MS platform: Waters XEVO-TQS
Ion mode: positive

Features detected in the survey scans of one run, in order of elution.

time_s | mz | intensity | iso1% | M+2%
686 | 460.095 | 1.2e7 | - | -
688 | 402.548 | 1.2e7 | - | -
688 | 798.895 | 1.2e7 | - | -
691 | 687.267 | 1.2e7 | - | -
691 | 751.210 | 1.2e7 | - | -
694 | 460.095 | 1.2e7 | - | -
695 | 538.190 | 1.0e7 | - | -
696 | 570.067 | 1.1e7 | - | -
697 | 537.357 | 1.2e7 | - | -
699 | 401.907 | 1.2e7 | - | -
701 | 760.811 | 1.1e7 | - | -
702 | 799.087 | 1.2e7 | - | -
702 | 487.941 | 1.1e7 | - | -
704 | 613.145 | 1.2e7 | - | -
709 | 325.857 | 1.2e7 | - | -
709 | 613.081 | 1.2e7 | - | -
711 | 537.421 | 1.1e7 | - | -
711 | 538.190 | 1.0e7 | - | -
712 | 612.697 | 1.2e7 | - | -
713 | 516.682 | 1.1e7 | - | -
714 | 90.903 | 1.2e7 | - | -
716 | 760.555 | 1.1e7 | - | -
718 | 799.151 | 1.2e7 | - | -
718 | 460.543 | 1.2e7 | - | -
718 | 751.274 | 1.1e7 | - | -
720 | 612.825 | 1.1e7 | - | -
721 | 612.569 | 1.1e7 | - | -
723 | 760.619 | 1.1e7 | - | -
723 | 538.061 | 1.1e7 | - | -
725 | 305.756 | 1.1e7 | - | -
726 | 687.267 | 1.1e7 | - | -
727 | 750.570 | 1.2e7 | - | -
728 | 798.767 | 1.1e7 | - | -
728 | 760.875 | 1.0e7 | - | -
728 | 799.151 | 1.0e7 | - | -
729 | 798.831 | 1.1e7 | - | -
732 | 91.159 | 1.1e7 | - | -
736 | 570.643 | 1.2e7 | - | -
738 | 757.355 | 1.2e7 | - | -
739 | 537.229 | 1.2e7 | - | -
741 | 487.941 | 1.1e7 | - | -
742 | 460.543 | 1.1e7 | - | -
742 | 90.903 | 1.1e7 | - | -
744 | 798.831 | 1.1e7 | - | -
744 | 761.003 | 1.0e7 | - | -
746 | 760.875 | 1.1e7 | - | -
756 | 90.903 | 1.1e7 | - | -
758 | 91.031 | 1.1e7 | - | -
760 | 387.760 | 1.2e7 | - | -
760 | 612.569 | 1.1e7 | - | -
763 | 460.608 | 1.2e7 | - | -
764 | 542.350 | 1.1e7 | - | -
766 | 91.159 | 1.2e7 | - | -
768 | 335.332 | 1.1e7 | - | -
768 | 761.195 | 9.5e6 | - | -
772 | 570.643 | 1.2e7 | - | -
774 | 334.884 | 1.2e7 | - | -
776 | 335.268 | 1.0e7 | - | -
777 | 537.101 | 1.1e7 | - | -
777 | 751.210 | 1.1e7 | - | -
778 | 834.226 | 1.2e7 | - | -
778 | 570.579 | 1.2e7 | - | -
778 | 570.003 | 1.1e7 | - | -
779 | 91.031 | 1.0e7 | - | -
780 | 460.543 | 1.2e7 | - | -
782 | 536.653 | 1.1e7 | - | -
785 | 536.845 | 1.1e7 | - | -
786 | 750.762 | 1.1e7 | - | -
792 | 761.067 | 1.1e7 | - | -
795 | 751.082 | 1.0e7 | - | -
796 | 831.410 | 1.2e7 | - | -
796 | 536.781 | 1.0e7 | - | -
797 | 709.990 | 9.7e6 | - | -
799 | 761.195 | 1.0e7 | - | -
800 | 91.031 | 1.2e7 | - | -
802 | 687.203 | 1.2e7 | - | -
811 | 751.146 | 1.1e7 | - | -
811 | 612.441 | 1.0e7 | - | -
815 | 268.562 | 1.2e7 | - | -
821 | 570.003 | 1.1e7 | - | -
824 | 335.332 | 1.1e7 | - | -
824 | 570.067 | 1.1e7 | - | -
824 | 268.562 | 1.1e7 | - | -
827 | 91.031 | 1.1e7 | - | -
827 | 460.608 | 9.9e6 | - | -
828 | 687.267 | 1.1e7 | - | -
829 | 750.826 | 1.1e7 | - | -
829 | 750.954 | 1.1e7 | - | -
830 | 750.890 | 1.2e7 | - | -
833 | 751.018 | 1.1e7 | - | -
833 | 91.095 | 1.0e7 | - | -
834 | 180.599 | 1.2e7 | - | -
835 | 761.131 | 1.1e7 | - | -
836 | 335.012 | 1.0e7 | - | -
838 | 388.720 | 1.2e7 | - | -
839 | 325.857 | 1.1e7 | - | -
840 | 542.350 | 9.4e6 | - | -
841 | 609.369 | 1.1e7 | - | -
846 | 402.611 | 1.2e7 | - | -
849 | 335.460 | 9.6e6 | - | -
